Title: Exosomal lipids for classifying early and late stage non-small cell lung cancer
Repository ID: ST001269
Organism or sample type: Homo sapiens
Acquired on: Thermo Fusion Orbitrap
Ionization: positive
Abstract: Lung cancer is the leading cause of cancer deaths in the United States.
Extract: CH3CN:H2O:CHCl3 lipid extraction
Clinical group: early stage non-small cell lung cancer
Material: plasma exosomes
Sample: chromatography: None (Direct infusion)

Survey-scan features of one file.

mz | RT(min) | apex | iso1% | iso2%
649.762 | 1.05 | 6.5e4 | - | -
725.557 | 1.05 | 5.1e4 | - | -
432.238 | 1.05 | 5.1e4 | - | -
766.506 | 1.05 | 4.5e4 | - | -
897.731 | 1.05 | 4.3e4 | - | -
338.342 | 1.23 | 1.0e7 | - | -
678.453 | 1.23 | 4.4e4 | - | -
877.805 | 1.32 | 1.2e6 | - | -
546.612 | 1.32 | 7.1e4 | - | -
927.741 | 1.32 | 6.6e4 | - | -
827.710 | 1.32 | 5.3e4 | - | -
852.713 | 1.41 | 6.9e4 | - | -
766.581 | 1.41 | 5.8e4 | - | -
835.758 | 1.41 | 5.4e4 | 82 | -
546.363 | 1.50 | 6.7e4 | - | -
485.290 | 1.50 | 4.9e4 | - | -
304.248 | 1.59 | 4.5e4 | - | -
808.585 | 1.68 | 4.1e5 | - | -
824.770 | 1.68 | 1.8e5 | - | -
926.817 | 1.68 | 1.1e5 | - | -
779.593 | 1.68 | 1.0e5 | - | -
742.575 | 1.68 | 5.1e4 | - | -
772.585 | 1.68 | 5.1e4 | - | -
831.805 | 1.68 | 4.8e4 | - | -
811.669 | 1.77 | 6.0e4 | - | -
692.634 | 1.86 | 5.3e4 | - | -
431.917 | 1.86 | 4.9e4 | - | -
824.769 | 1.95 | 1.1e5 | - | -
679.113 | 2.04 | 5.4e4 | - | -
465.143 | 2.04 | 4.5e4 | - | -
422.882 | 2.13 | 5.4e4 | - | -
492.884 | 2.13 | 5.3e4 | - | -
167.070 | 2.22 | 6.4e4 | - | -
333.204 | 2.31 | 2.1e5 | - | -
275.162 | 2.31 | 1.1e5 | - | -
446.123 | 2.31 | 7.6e4 | - | -
163.112 | 2.31 | 6.7e4 | - | -
322.319 | 2.31 | 5.6e4 | - | -
644.625 | 2.31 | 5.2e4 | - | -
219.174 | 2.40 | 5.4e6 | 17 | -
193.122 | 2.40 | 2.9e6 | - | -
195.102 | 2.40 | 2.6e6 | - | -
221.154 | 2.40 | 1.9e6 | - | -
279.232 | 2.40 | 1.3e6 | 16 | -
249.185 | 2.40 | 6.5e5 | - | -
244.263 | 2.40 | 6.2e5 | 12 | -
750.559 | 2.40 | 3.1e5 | - | -
179.107 | 2.40 | 2.9e5 | - | -
692.480 | 2.40 | 2.9e5 | 42 | -
300.202 | 2.40 | 2.5e5 | - | -
217.159 | 2.40 | 2.4e5 | - | -
251.201 | 2.40 | 1.9e5 | - | -
331.224 | 2.40 | 1.7e5 | - | -
897.729 | 2.40 | 1.6e5 | - | -
237.148 | 2.40 | 1.5e5 | - | -
236.177 | 2.40 | 1.5e5 | - | -
477.310 | 2.40 | 1.4e5 | - | -
560.328 | 2.40 | 1.3e5 | - | -
205.159 | 2.40 | 1.3e5 | - | -
180.138 | 2.40 | 1.3e5 | - | -
267.195 | 2.40 | 1.2e5 | - | -
313.201 | 2.40 | 1.2e5 | - | -
233.154 | 2.40 | 1.2e5 | - | -
269.175 | 2.40 | 1.1e5 | - | -
295.190 | 2.40 | 1.1e5 | - | -
521.336 | 2.40 | 1.1e5 | - | -
604.354 | 2.40 | 9.7e4 | - | -
793.609 | 2.40 | 9.6e4 | - | -
281.175 | 2.40 | 9.4e4 | - | -
237.185 | 2.40 | 9.3e4 | - | -
283.175 | 2.40 | 7.7e4 | - | -
258.170 | 2.40 | 7.6e4 | - | -
227.164 | 2.40 | 7.6e4 | - | -
565.362 | 2.40 | 6.9e4 | - | -
888.802 | 2.40 | 6.8e4 | - | -
678.619 | 2.40 | 6.7e4 | - | -
648.380 | 2.40 | 6.7e4 | - | -
707.795 | 2.40 | 5.2e4 | - | -
683.490 | 2.40 | 5.1e4 | - | -
202.078 | 2.68 | 6.0e5 | - | -
203.085 | 2.68 | 6.8e4 | - | -
205.092 | 2.68 | 1.1e3 | - | -
216.081 | 2.68 | 8.3e2 | - | -
187.084 | 2.68 | 2.3e2 | - | -
205.097 | 2.77 | 1.3e3 | - | -
206.109 | 2.77 | 6.7e2 | - | -
178.078 | 2.77 | 4.8e2 | - | -
202.076 | 2.87 | 4.8e3 | - | -
190.065 | 2.87 | 9.9e2 | - | -
201.971 | 2.97 | 4.1e2 | - | -
202.072 | 2.97 | 3.7e2 | - | -
215.068 | 2.97 | 2.8e2 | - | -
201.070 | 3.07 | 1.9e3 | 25 | -
1212.765 | 3.07 | 1.1e3 | - | -
202.080 | 3.07 | 9.4e2 | - | -
1212.786 | 3.07 | 4.4e2 | - | -
216.076 | 3.07 | 3.8e2 | - | -
202.088 | 3.07 | 2.7e2 | - | -
204.093 | 3.16 | 8.0e3 | - | -
1212.923 | 3.16 | 1.7e3 | - | -
200.062 | 3.16 | 1.6e3 | - | -
1212.943 | 3.16 | 1.3e3 | - | -
1212.906 | 3.16 | 1.3e3 | - | -
202.079 | 3.26 | 2.6e3 | - | -
205.101 | 3.26 | 1.2e3 | - | -
202.075 | 3.26 | 9.6e2 | - | -
1213.226 | 3.26 | 7.6e2 | - | -
619.398 | 3.26 | 2.4e2 | - | -
386.186 | 3.56 | 7.0e5 | - | -
388.183 | 3.56 | 4.2e5 | - | -
402.228 | 3.56 | 4.1e5 | - | -
638.520 | 3.56 | 3.0e5 | - | -
682.547 | 3.56 | 2.9e5 | - | -
660.317 | 3.56 | 2.3e5 | - | -
726.573 | 3.56 | 2.1e5 | - | -
214.253 | 3.56 | 1.5e5 | - | -
634.453 | 3.65 | 3.1e6 | 34 | 4
590.426 | 3.65 | 3.0e6 | 32 | 4
546.400 | 3.65 | 2.8e6 | 30 | -
678.479 | 3.65 | 2.6e6 | 37 | -
502.374 | 3.65 | 2.4e6 | 26 | -
353.136 | 3.65 | 2.2e6 | 17 | -
722.505 | 3.65 | 2.1e6 | 38 | 5
458.348 | 3.65 | 1.5e6 | 24 | -
766.531 | 3.65 | 1.3e6 | 41 | 7
810.557 | 3.65 | 6.7e5 | 45 | -
665.272 | 3.65 | 5.9e5 | 38 | -
427.378 | 3.65 | 5.1e5 | - | -
414.321 | 3.65 | 4.9e5 | - | -
419.316 | 3.65 | 4.9e5 | 24 | -
384.217 | 3.65 | 3.4e5 | - | -
444.405 | 3.65 | 3.4e5 | - | -
854.584 | 3.65 | 3.3e5 | 45 | -
594.494 | 3.65 | 3.0e5 | - | -
300.201 | 3.65 | 3.0e5 | - | -
683.283 | 3.65 | 2.9e5 | - | -
371.147 | 3.65 | 2.6e5 | - | -
391.284 | 3.65 | 2.4e5 | 30 | -
458.322 | 3.65 | 2.3e5 | - | -
348.181 | 3.65 | 2.2e5 | - | -
402.181 | 3.65 | 2.2e5 | - | -
550.468 | 3.65 | 2.1e5 | - | -
560.416 | 3.65 | 2.0e5 | - | -
604.442 | 3.65 | 1.9e5 | - | -
399.251 | 3.65 | 1.8e5 | - | -
436.309 | 3.65 | 1.6e5 | - | -
692.494 | 3.65 | 1.6e5 | - | -
574.395 | 3.65 | 1.5e5 | - | -
449.360 | 3.65 | 1.5e5 | - | -
414.296 | 3.65 | 1.5e5 | - | -
516.390 | 3.65 | 1.5e5 | - | -
898.610 | 3.65 | 1.5e5 | 58 | -
679.438 | 3.65 | 1.4e5 | - | -
635.412 | 3.65 | 1.4e5 | - | -
618.421 | 3.65 | 1.4e5 | - | -
723.464 | 3.65 | 1.3e5 | - | -
736.521 | 3.65 | 1.3e5 | - | -
480.335 | 3.65 | 1.3e5 | - | -
530.369 | 3.65 | 1.2e5 | - | -
441.298 | 3.65 | 1.2e5 | - | -
369.110 | 3.65 | 1.2e5 | - | -
591.385 | 3.65 | 1.1e5 | - | -
706.474 | 3.65 | 1.0e5 | - | -
546.612 | 3.65 | 9.7e4 | - | -
216.923 | 3.65 | 9.6e4 | - | -
604.406 | 3.65 | 9.4e4 | - | -
560.379 | 3.65 | 9.4e4 | - | -
477.310 | 3.65 | 8.6e4 | - | -
692.458 | 3.65 | 8.5e4 | - | -
352.898 | 3.65 | 8.0e4 | - | -
767.490 | 3.65 | 7.9e4 | - | -
750.500 | 3.65 | 7.5e4 | - | -
388.394 | 3.65 | 6.9e4 | - | -
433.331 | 3.65 | 6.8e4 | - | -
338.342 | 3.74 | 9.7e6 | - | -
786.601 | 3.74 | 1.2e6 | - | -
877.805 | 3.74 | 9.1e5 | - | -
848.770 | 3.74 | 6.7e5 | - | -
648.462 | 3.74 | 3.7e5 | - | -
808.585 | 3.74 | 3.5e5 | - | -
881.757 | 3.74 | 2.7e5 | - | -
879.819 | 3.74 | 1.6e5 | - | -
590.392 | 3.74 | 1.5e5 | - | -
926.817 | 3.74 | 1.0e5 | - | -
433.284 | 3.74 | 1.0e5 | - | -
412.434 | 3.74 | 7.3e4 | - | -
722.681 | 3.74 | 6.9e4 | - | -
489.314 | 3.74 | 6.5e4 | - | -
280.097 | 3.74 | 6.4e4 | - | -
815.700 | 3.74 | 6.2e4 | - | -
684.203 | 3.74 | 6.0e4 | - | -
551.381 | 3.74 | 6.0e4 | - | -
652.412 | 3.74 | 5.9e4 | - | -
284.295 | 3.74 | 5.4e4 | - | -
173.449 | 3.83 | 1.2e5 | - | -
824.770 | 3.83 | 1.1e5 | - | -
546.700 | 3.83 | 1.0e5 | - | -
760.822 | 3.83 | 9.7e4 | - | -
186.149 | 3.83 | 8.3e4 | - | -
568.387 | 3.83 | 8.0e4 | - | -
502.335 | 3.83 | 8.0e4 | - | -
553.459 | 3.83 | 7.8e4 | - | -
371.316 | 3.83 | 7.6e4 | - | -
679.113 | 3.83 | 7.6e4 | - | -
256.263 | 3.83 | 7.1e4 | - | -
722.805 | 3.83 | 6.9e4 | - | -
604.566 | 3.83 | 6.5e4 | - | -
576.385 | 3.83 | 6.3e4 | - | -
550.629 | 3.83 | 6.1e4 | - | -
217.159 | 3.83 | 6.1e4 | - | -
229.272 | 3.83 | 6.0e4 | - | -
548.504 | 3.92 | 7.8e5 | 41 | -
195.123 | 3.92 | 3.0e5 | - | -
897.731 | 3.92 | 1.3e5 | - | -
389.257 | 3.92 | 8.9e4 | - | -
531.690 | 3.92 | 8.9e4 | 71 | -
605.736 | 3.92 | 8.0e4 | - | -
921.731 | 3.92 | 6.1e4 | - | -
516.302 | 3.92 | 5.9e4 | - | -
259.282 | 3.92 | 5.8e4 | - | -
766.505 | 3.92 | 5.6e4 | - | -
521.336 | 3.92 | 5.5e4 | - | -
569.433 | 4.01 | 8.9e4 | - | -
226.180 | 4.01 | 5.6e4 | - | -
651.866 | 4.01 | 5.5e4 | - | -
231.159 | 4.01 | 5.4e4 | - | -
502.586 | 4.09 | 8.5e4 | - | -
533.341 | 4.09 | 6.4e4 | - | -
686.418 | 4.09 | 5.8e4 | - | -
358.308 | 4.09 | 5.4e4 | - | -
772.585 | 4.09 | 4.6e4 | - | -
362.330 | 4.18 | 4.4e4 | - | -
647.459 | 4.27 | 7.6e5 | - | -
491.329 | 4.27 | 4.7e4 | - | -
601.193 | 4.27 | 4.3e4 | - | -
875.710 | 4.36 | 5.7e4 | - | -
499.905 | 4.36 | 5.4e4 | - | -
535.856 | 4.36 | 4.8e4 | - | -
881.757 | 4.45 | 2.4e5 | - | -
1212.940 | 4.45 | 9.4e4 | - | -
515.891 | 4.45 | 6.7e4 | - | -
546.863 | 4.45 | 5.8e4 | - | -
668.870 | 4.54 | 5.6e4 | - | -
465.143 | 4.54 | 4.4e4 | - | -
901.726 | 4.63 | 6.3e4 | - | -
246.206 | 4.63 | 4.2e4 | - | -
1008.908 | 4.72 | 7.3e4 | - | -
908.776 | 4.72 | 5.6e4 | - | -
634.427 | 4.72 | 5.4e4 | - | -
703.867 | 4.72 | 4.0e4 | - | -
338.342 | 4.81 | 8.9e6 | - | -
898.786 | 4.81 | 4.2e5 | - | -
649.466 | 4.81 | 8.0e4 | - | -
612.414 | 4.81 | 5.6e4 | - | -
446.123 | 4.81 | 5.6e4 | - | -
674.672 | 4.81 | 4.6e4 | - | -
600.882 | 4.81 | 4.6e4 | - | -
685.415 | 4.90 | 1.3e5 | 47 | -
921.731 | 4.90 | 1.1e5 | 51 | -
712.551 | 4.90 | 8.5e4 | - | -
700.466 | 4.90 | 6.4e4 | - | -
823.485 | 4.90 | 6.1e4 | - | -
924.750 | 4.90 | 5.7e4 | - | -
372.105 | 4.90 | 5.4e4 | - | -
792.708 | 4.90 | 5.0e4 | - | -
257.247 | 4.90 | 4.9e4 | - | -
853.805 | 4.90 | 4.6e4 | - | -
930.849 | 4.90 | 4.5e4 | - | -
520.340 | 4.90 | 4.4e4 | - | -
688.551 | 4.99 | 2.0e5 | 24 | -
446.888 | 4.99 | 6.8e4 | - | -
431.917 | 4.99 | 5.5e4 | - | -
424.897 | 4.99 | 5.2e4 | - | -
524.850 | 4.99 | 5.1e4 | - | -
894.703 | 5.08 | 1.1e5 | - | -
1212.871 | 5.08 | 1.0e5 | - | -
300.895 | 5.08 | 6.0e4 | - | -
298.178 | 5.08 | 5.4e4 | - | -
499.905 | 5.08 | 5.2e4 | - | -
524.371 | 5.08 | 4.3e4 | - | -
377.301 | 5.17 | 1.2e5 | - | -
582.863 | 5.17 | 6.0e4 | - | -
650.850 | 5.17 | 4.6e4 | - | -
369.199 | 5.17 | 3.8e4 | - | -
300.202 | 5.26 | 2.9e5 | - | -
867.684 | 5.26 | 6.0e4 | - | -
349.178 | 5.26 | 4.6e4 | - | -
917.699 | 5.35 | 6.2e4 | - | -
299.314 | 5.35 | 5.4e4 | - | -
897.731 | 5.44 | 2.2e5 | - | -
870.703 | 5.44 | 7.1e4 | - | -
871.715 | 5.44 | 6.5e4 | - | -
242.925 | 5.44 | 6.5e4 | - | -
459.416 | 5.44 | 6.3e4 | - | -
386.326 | 5.44 | 5.2e4 | - | -
428.249 | 5.44 | 4.8e4 | - | -
341.361 | 5.44 | 4.4e4 | - | -
810.532 | 5.44 | 4.2e4 | - | -
692.634 | 5.62 | 4.3e4 | - | -
664.438 | 5.71 | 8.3e4 | - | -
707.795 | 5.71 | 6.8e4 | - | -
352.160 | 5.71 | 6.0e4 | - | -
920.718 | 5.71 | 5.9e4 | - | -
412.434 | 5.71 | 4.7e4 | - | -
474.291 | 5.71 | 4.3e4 | - | -
502.335 | 5.80 | 6.2e4 | - | -
332.316 | 5.80 | 6.2e4 | - | -
173.449 | 5.89 | 1.7e5 | - | -
879.820 | 5.89 | 1.3e5 | - | -
895.758 | 5.89 | 4.5e4 | - | -
670.650 | 5.89 | 4.4e4 | - | -
338.342 | 5.98 | 9.3e6 | 1 | -
898.786 | 5.98 | 3.9e5 | - | -
808.585 | 5.98 | 3.3e5 | - | -
300.202 | 5.98 | 3.0e5 | - | -
568.625 | 5.98 | 1.2e5 | - | -
919.715 | 5.98 | 8.5e4 | - | -
689.563 | 5.98 | 7.5e4 | - | -
579.381 | 5.98 | 7.1e4 | - | -
696.607 | 5.98 | 6.1e4 | - | -
652.412 | 5.98 | 6.0e4 | - | -
921.774 | 5.98 | 6.0e4 | - | -
722.475 | 5.98 | 5.7e4 | - | -
684.203 | 5.98 | 5.5e4 | - | -
367.376 | 5.98 | 5.4e4 | - | -
665.606 | 5.98 | 5.2e4 | - | -
259.190 | 5.98 | 4.7e4 | - | -
777.123 | 5.98 | 4.5e4 | - | -
193.159 | 5.98 | 3.9e4 | - | -
590.639 | 6.07 | 8.2e4 | - | -
767.535 | 6.07 | 6.0e4 | - | -
565.362 | 6.07 | 5.4e4 | - | -
256.263 | 6.07 | 4.7e4 | - | -
520.340 | 6.07 | 4.5e4 | - | -
199.169 | 6.16 | 4.8e4 | - | -
227.164 | 6.16 | 4.7e4 | - | -
300.202 | 6.25 | 3.3e5 | - | -
568.375 | 6.25 | 6.7e4 | - | -
590.401 | 6.25 | 5.6e4 | - | -
226.180 | 6.25 | 5.2e4 | - | -
868.739 | 6.25 | 5.2e4 | - | -
901.725 | 6.43 | 5.7e4 | - | -
267.195 | 6.52 | 5.3e4 | - | -
191.107 | 6.52 | 4.8e4 | - | -
879.820 | 6.61 | 1.3e5 | - | -
517.015 | 6.61 | 7.7e4 | - | -
678.453 | 6.61 | 6.2e4 | - | -
568.387 | 6.61 | 5.8e4 | - | -
888.802 | 6.61 | 5.5e4 | - | -
447.904 | 6.61 | 5.0e4 | - | -
860.770 | 6.61 | 4.8e4 | - | -
328.357 | 6.61 | 4.6e4 | - | -
760.822 | 6.79 | 6.3e4 | - | -
431.917 | 6.79 | 5.6e4 | - | -
352.898 | 6.79 | 4.9e4 | - | -
736.857 | 6.79 | 4.7e4 | - | -
635.880 | 6.97 | 6.1e4 | - | -
242.925 | 6.97 | 5.0e4 | - | -
590.392 | 7.15 | 1.5e5 | - | -
391.230 | 7.15 | 6.2e4 | - | -
539.162 | 7.15 | 6.0e4 | - | -
922.734 | 7.15 | 5.3e4 | - | -
713.422 | 7.15 | 5.2e4 | - | -
369.199 | 7.15 | 5.2e4 | - | -
786.601 | 7.24 | 1.3e6 | - | -
848.770 | 7.24 | 6.7e5 | - | -
897.731 | 7.24 | 1.7e5 | - | -
923.747 | 7.24 | 7.9e4 | - | -
568.625 | 7.24 | 6.7e4 | - | -
1008.908 | 7.24 | 5.6e4 | - | -
906.843 | 7.24 | 5.5e4 | - | -
474.291 | 7.24 | 5.2e4 | - | -
565.362 | 7.24 | 5.1e4 | - | -
259.282 | 7.24 | 5.0e4 | - | -
788.518 | 7.24 | 4.4e4 | - | -
701.559 | 7.24 | 4.3e4 | - | -
338.342 | 7.33 | 9.3e6 | - | -
345.231 | 7.33 | 8.4e4 | - | -
604.354 | 7.33 | 8.0e4 | - | -
428.249 | 7.33 | 7.7e4 | - | -
547.520 | 7.33 | 6.0e4 | - | -
599.444 | 7.33 | 5.9e4 | - | -
474.402 | 7.33 | 5.9e4 | - | -
301.205 | 7.33 | 5.7e4 | - | -
652.499 | 7.33 | 5.5e4 | - | -
476.395 | 7.33 | 5.4e4 | - | -
227.164 | 7.33 | 4.7e4 | - | -
231.159 | 7.33 | 4.1e4 | - | -
593.489 | 7.42 | 8.1e4 | - | -
608.473 | 7.42 | 6.8e4 | - | -
860.770 | 7.42 | 6.4e4 | - | -
696.607 | 7.42 | 5.7e4 | - | -
766.505 | 7.42 | 5.2e4 | - | -
656.440 | 7.42 | 5.0e4 | - | -
557.870 | 7.51 | 6.1e4 | - | -
888.802 | 7.51 | 5.9e4 | - | -
300.202 | 7.59 | 3.9e5 | - | -
579.632 | 7.59 | 6.7e4 | - | -
679.113 | 7.68 | 6.1e4 | - | -
386.326 | 7.68 | 5.6e4 | - | -
